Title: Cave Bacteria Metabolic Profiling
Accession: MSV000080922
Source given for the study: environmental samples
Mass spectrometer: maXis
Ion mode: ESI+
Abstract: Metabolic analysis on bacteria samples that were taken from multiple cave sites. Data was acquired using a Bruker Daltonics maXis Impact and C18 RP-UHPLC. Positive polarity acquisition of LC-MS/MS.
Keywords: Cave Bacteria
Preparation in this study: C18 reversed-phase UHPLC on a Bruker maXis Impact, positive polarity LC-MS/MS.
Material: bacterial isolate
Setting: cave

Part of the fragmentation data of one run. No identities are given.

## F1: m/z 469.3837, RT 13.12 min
469.386|100
314.878|9
316.202|9
257.209|8
467.540|8
195.089|8
185.011|8
297.146|8
132.986|7
170.963|7
213.048|7
267.108|7
343.221|7
427.144|7
198.995|7
158.992|7
169.031|7
301.196|7
425.137|7
195.066|6
311.157|6
429.134|6
122.979|6
178.999|6
466.549|6
191.021|6
198.079|6
362.158|6

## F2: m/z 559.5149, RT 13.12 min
559.515|100
557.436|66
233.077|35
327.232|24
279.151|17
255.055|14
361.100|11
158.992|10
127.073|10
557.509|10
351.253|9
132.988|9
430.255|9
299.195|8
419.842|8
90.976|8
275.077|8
254.123|8
417.179|8
303.131|8
311.126|8
317.210|8
399.109|8
260.137|8
518.051|7
328.244|7
400.047|7
419.008|7

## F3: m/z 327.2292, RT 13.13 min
327.229|100
233.901|15
220.871|15
192.873|11
238.881|11
115.964|10
263.886|9
235.893|9
237.894|9
325.215|9
243.881|8
228.898|8
215.888|8
135.974|8
230.891|7
193.870|7
262.892|6
158.964|6
203.890|6
240.879|6
259.116|6
237.147|6
325.251|6
116.971|6
173.120|5
131.006|5
194.876|5
245.035|5

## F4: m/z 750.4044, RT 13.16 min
709.379|100
711.378|43
710.382|43
712.379|22
713.381|5
707.138|5
725.482|4
711.281|4
693.347|4
373.230|4
343.220|4
706.491|3
706.153|3
126.893|3
313.212|3
391.155|3
387.113|3
381.086|2
131.072|2
371.214|2
191.026|2
735.403|2
233.075|2
291.231|2
495.261|2
714.899|2
341.322|2
205.101|2

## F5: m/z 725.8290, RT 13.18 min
725.828|100
467.300|14
409.267|11
685.431|11
467.812|8
438.286|8
447.295|8
351.222|7
505.337|7
373.231|7
468.307|6
554.377|6
720.863|6
430.288|6
706.143|6
409.770|5
438.788|5
332.217|5
331.207|5
524.348|5
719.509|5
228.822|5
686.431|5
244.169|4
117.963|4
175.135|4
621.417|4
679.470|4

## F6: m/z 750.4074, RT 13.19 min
709.380|100
711.379|46
710.382|31
712.384|23
373.232|7
725.492|6
693.340|6
437.192|5
315.188|5
343.219|5
711.494|5
499.552|5
725.826|4
327.221|4
521.241|4
218.078|4
377.216|4
271.155|4
713.387|4
731.163|4
391.199|4
282.221|4
443.249|4
226.950|4
641.069|4
515.196|4
174.011|3
421.183|3

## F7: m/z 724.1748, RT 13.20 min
467.304|100
685.432|96
429.284|95
496.331|89
679.461|88
186.123|77
686.429|71
351.228|70
380.245|69
371.234|68
389.249|66
117.088|63
438.279|61
233.173|60
373.230|58
563.375|58
681.476|57
721.403|55
342.223|53
327.222|52
525.852|49
692.055|48
400.254|46
524.371|45
351.715|45
584.397|44
321.191|43
495.321|42

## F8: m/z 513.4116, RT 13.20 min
513.413|100
283.261|38
256.262|31
443.140|11
284.264|10
313.173|9
343.221|9
102.130|9
345.198|9
329.127|8
234.081|8
274.278|8
174.021|7
228.234|7
189.031|7
469.196|7
255.079|7
379.204|7
169.018|7
302.211|7
233.081|6
357.190|6
328.234|6
371.240|6
511.517|6
159.037|6
368.114|6
471.256|6

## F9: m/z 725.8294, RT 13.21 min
725.830|100
409.265|9
313.203|8
117.092|8
438.293|8
467.307|7
525.852|7
380.245|7
389.249|7
447.294|6
157.102|6
467.812|6
685.439|6
583.389|5
554.864|5
563.377|5
496.328|5
186.124|5
380.758|5
496.834|4
691.669|4
331.210|4
215.147|3
554.368|3
686.442|3
88.050|3
468.307|3
418.304|3

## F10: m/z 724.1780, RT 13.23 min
438.283|100
467.310|91
447.293|85
496.333|75
409.267|67
685.435|65
495.322|61
505.339|54
467.821|49
380.747|48
389.253|46
621.417|44
468.313|43
390.262|42
315.185|41
380.247|39
429.292|39
506.332|37
525.346|36
622.424|35
661.944|35
448.301|35
487.315|35
554.374|33
351.738|33
247.835|32
623.446|32
679.464|32

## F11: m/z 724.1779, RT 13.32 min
563.375|100
389.255|93
467.303|92
679.456|92
438.286|83
438.794|77
496.836|77
621.421|76
215.149|60
409.260|58
351.221|54
157.123|53
525.852|51
685.444|49
445.283|46
409.770|44
641.429|44
380.247|40
505.335|40
447.292|39
117.092|38
641.930|37
186.123|36
331.217|35
381.252|35
554.372|35
720.475|35
554.882|34

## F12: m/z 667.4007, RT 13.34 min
667.402|100
373.231|17
327.233|13
423.189|13
157.098|12
664.607|12
343.226|12
339.053|12
330.112|12
265.118|11
299.123|11
424.195|11
107.969|11
294.944|11
303.176|11
663.589|10
321.251|10
533.263|10
351.222|10
365.231|10
532.236|10
196.207|10
198.995|9
260.141|9
344.218|9
437.194|9
369.172|9
295.162|9

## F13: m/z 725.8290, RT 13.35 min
725.829|100
409.266|5
380.246|4
186.125|4
496.321|4
685.428|4
467.309|3
679.459|3
447.293|3
438.285|3
505.331|3
175.135|3
467.808|3
621.416|3
525.354|2
554.367|2
554.874|2
438.789|2
389.253|2
584.384|2
680.467|2
273.181|2
371.236|2
583.390|2
466.288|2
525.853|2
437.785|2
117.092|2

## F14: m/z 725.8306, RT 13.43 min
725.831|100
467.308|7
447.295|7
380.247|5
621.415|4
563.371|4
525.353|4
409.264|3
505.338|3
186.124|3
438.795|3
438.288|3
389.256|3
679.456|3
215.143|3
371.240|3
496.330|3
409.771|3
496.827|3
554.867|2
380.748|2
467.807|2
468.308|2
622.424|2
468.818|2
554.372|2
117.094|2
583.903|2

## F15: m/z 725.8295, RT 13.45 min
725.830|100
496.326|6
409.265|6
438.289|5
467.303|5
186.125|5
438.787|4
389.252|4
505.330|4
496.830|4
447.291|3
563.380|3
117.092|3
467.809|3
371.239|3
115.078|3
679.460|3
525.347|3
583.395|2
380.245|2
313.196|2
157.107|2
525.852|2
351.222|2
686.438|2
685.433|2
380.747|2
524.348|2

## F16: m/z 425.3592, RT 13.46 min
425.360|100
174.988|18
183.070|11
339.173|11
189.005|9
423.273|8
377.260|8
172.994|8
116.974|8
297.143|8
123.999|8
237.116|8
168.978|7
161.994|7
115.964|7
200.034|7
336.147|7
152.064|7
119.958|6
190.014|6
181.029|6
187.028|6
337.172|6
248.893|6
369.129|6
126.078|6
339.140|6
158.992|5

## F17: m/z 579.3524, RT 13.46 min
579.348|100
343.229|21
149.091|16
327.225|16
328.226|13
383.185|12
385.226|11
238.100|11
366.062|11
249.066|10
353.156|10
327.110|9
146.996|9
538.417|9
203.113|9
213.059|9
445.105|9
135.073|9
141.052|9
214.087|9
374.234|9
577.498|9
178.016|8
346.201|8
369.011|8
196.056|8
293.203|8
534.342|8

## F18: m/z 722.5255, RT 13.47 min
447.294|100
496.328|67
438.289|56
186.123|54
409.267|52
389.251|50
342.214|48
380.251|47
175.134|45
621.412|42
467.809|41
99.080|39
554.372|39
563.377|38
505.331|37
117.090|37
603.413|37
467.307|35
496.836|32
371.246|31
466.297|30
351.224|29
438.793|29
554.881|29
429.278|28
248.834|28
410.269|27
327.230|26

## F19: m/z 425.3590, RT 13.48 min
425.360|100
145.015|26
167.037|22
170.996|21
343.214|16
189.003|13
185.008|12
231.069|10
118.977|10
153.019|10
172.036|10
181.054|9
158.997|9
158.962|9
271.120|9
359.214|9
215.034|9
255.058|9
172.989|9
176.988|9
191.003|9
209.086|9
232.056|9
224.021|8
237.112|8
173.006|8
140.995|8
154.972|8

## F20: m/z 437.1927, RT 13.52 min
437.192|100
173.011|23
185.007|17
435.192|15
169.942|14
327.229|14
320.323|13
173.094|11
200.110|11
267.108|11
104.078|11
248.141|11
435.320|11
189.165|10
270.313|10
320.707|9
116.970|9
195.069|9
435.155|9
145.022|9
273.083|9
226.947|9
179.002|9
183.153|9
325.072|9
146.070|9
170.993|9
174.990|9

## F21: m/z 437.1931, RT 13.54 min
437.193|100
303.119|30
325.209|18
113.023|14
277.112|13
184.987|12
435.323|12
191.007|11
229.153|11
293.090|10
296.078|10
269.091|10
352.174|10
434.430|10
185.011|10
189.007|10
153.021|9
261.136|9
315.150|9
215.045|9
175.001|9
273.087|9
297.136|9
143.984|8
162.211|8
263.137|8
274.165|8
371.256|8

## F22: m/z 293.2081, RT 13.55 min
115.963|100
117.959|41
98.959|14
229.955|14
133.981|11
148.013|9
118.967|9
211.954|9
252.974|8
119.960|8
158.965|8
264.093|8
235.079|8
168.076|7
152.992|7
116.964|7
175.080|7
235.134|7
135.119|7
249.879|7
195.964|7
207.150|7
263.202|7
145.012|6
237.162|6
291.269|6
153.977|6
133.930|6

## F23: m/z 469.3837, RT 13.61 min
469.383|100
140.067|10
255.062|8
186.018|8
301.208|8
329.249|7
388.142|7
332.261|7
339.214|6
339.162|6
467.539|6
210.098|6
373.223|6
423.213|6
379.319|6
203.017|6
333.145|6
109.072|6
283.257|6
132.048|6
143.954|6
338.332|6
315.005|6
421.326|6
147.018|5
169.041|5
311.154|5
325.222|5

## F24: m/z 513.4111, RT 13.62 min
513.410|100
256.263|16
283.263|14
284.270|9
343.216|9
255.230|8
344.227|7
213.021|6
236.095|6
273.110|6
228.230|6
307.048|6
473.286|6
398.173|6
356.052|5
443.153|5
468.976|5
47.956|5
90.980|5
229.075|5
345.209|5
329.235|5
258.112|5
126.080|5
346.138|5
382.189|5
315.224|5
336.156|4

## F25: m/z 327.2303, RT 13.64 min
327.229|100
215.895|13
243.883|12
325.213|12
230.869|10
261.894|9
233.898|8
325.172|8
220.869|8
256.892|7
251.920|6
210.883|5
285.151|5
170.969|5
238.886|5
183.121|5
194.878|5
109.099|5
184.001|5
230.108|5
174.867|4
325.258|4
117.963|4
194.897|4
281.180|4
193.872|4
235.898|4
241.091|4

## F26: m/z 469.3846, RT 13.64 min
469.387|100
466.536|19
341.178|14
287.168|11
150.977|10
211.030|10
385.281|9
259.136|9
189.014|9
425.117|9
213.014|9
467.317|9
185.014|8
285.176|8
467.153|8
116.998|8
184.984|8
140.981|8
340.184|8
175.035|7
353.242|7
250.002|7
337.170|7
157.098|7
331.211|7
401.221|7
134.981|7
247.068|7

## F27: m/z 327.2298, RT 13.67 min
327.229|100
325.214|15
210.884|13
233.900|13
243.882|12
235.894|11
115.963|9
192.872|9
222.865|9
238.881|9
116.973|8
215.890|8
100.956|7
90.982|7
240.881|7
202.868|6
228.896|6
223.148|6
199.879|6
158.191|6
117.958|6
182.105|5
189.031|5
281.155|5
229.162|5
265.137|5
185.100|5
263.894|5

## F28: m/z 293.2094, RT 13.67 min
115.965|100
117.959|33
197.118|17
119.956|14
229.959|13
219.075|10
172.086|10
291.273|9
254.286|9
100.960|9
133.101|9
121.958|9
139.999|9
241.943|8
211.114|8
291.190|8
80.880|8
224.016|8
226.944|8
135.966|7
211.943|7
171.120|7
135.922|7
191.981|7
237.858|7
266.161|7
158.966|6
252.143|6

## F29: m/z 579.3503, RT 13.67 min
579.351|100
327.229|23
373.229|16
190.911|14
250.049|13
309.106|13
325.143|12
411.119|12
153.080|11
427.148|11
174.990|11
458.970|11
299.130|11
359.195|11
253.107|10
155.029|10
313.124|10
139.036|10
282.104|10
106.949|10
253.135|10
249.085|9
161.135|9
231.065|9
301.138|9
411.160|9
533.341|9
181.085|9

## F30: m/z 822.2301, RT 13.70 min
822.230|100
525.847|27
583.408|19
323.204|19
343.229|18
438.289|18
271.044|17
286.858|17
329.242|16
371.735|16
467.815|16
273.185|16
516.370|16
745.855|15
107.969|15
525.335|15
680.464|15
728.483|15
763.850|15
264.167|15
381.277|15
738.518|15
186.124|14
327.225|14
371.229|14
496.837|14
449.241|14
497.333|14
